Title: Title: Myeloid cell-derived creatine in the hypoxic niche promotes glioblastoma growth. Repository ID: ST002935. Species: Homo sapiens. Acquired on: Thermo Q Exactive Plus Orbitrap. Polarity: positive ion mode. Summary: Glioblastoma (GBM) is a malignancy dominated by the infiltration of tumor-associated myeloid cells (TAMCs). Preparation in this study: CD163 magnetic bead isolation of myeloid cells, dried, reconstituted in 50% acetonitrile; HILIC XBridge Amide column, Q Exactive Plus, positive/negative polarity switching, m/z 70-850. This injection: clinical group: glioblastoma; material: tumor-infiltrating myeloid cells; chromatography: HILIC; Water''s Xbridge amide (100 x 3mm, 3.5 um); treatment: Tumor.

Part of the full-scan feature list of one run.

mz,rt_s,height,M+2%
83.0700,13,1.3e4,-
77.0709,15,3.4e4,-
118.0884,15,1.4e4,-
85.0759,15,1.2e4,-
84.0573,17,1.2e5,-
106.0862,17,2.2e4,-
85.0670,17,1.4e4,-
168.1131,17,1.4e4,-
433.2409,19,1.9e4,-
83.0578,21,1.1e5,-
83.0340,21,1.6e4,-
154.0866,21,1.3e4,-
61.0476,21,9.1e3,-
209.0784,21,8.5e3,-
448.3493,22,1.6e4,-
98.0600,22,1.3e4,-
257.1786,22,1.2e4,-
82.0523,22,1.2e4,-
80.0494,24,4.3e4,-
100.0869,24,3.0e4,-
520.3322,24,1.7e4,-
92.0596,24,1.3e4,-
197.9565,24,1.1e4,-
106.0394,24,8.9e3,-
180.1128,24,8.7e3,-
248.7812,26,1.5e4,-
196.0067,26,1.2e4,-
196.9613,26,1.1e4,-
444.3311,28,2.0e4,-
457.3034,30,1.5e4,-
196.1176,30,1.1e4,-
126.0743,30,1.1e4,-
79.9922,32,2.0e4,-
96.0572,32,1.8e4,-
201.0263,32,1.3e4,-
238.9872,32,1.2e4,-
156.0904,32,1.1e4,-
122.0811,34,2.4e5,-
89.0707,34,2.0e4,-
121.0589,34,1.8e4,-
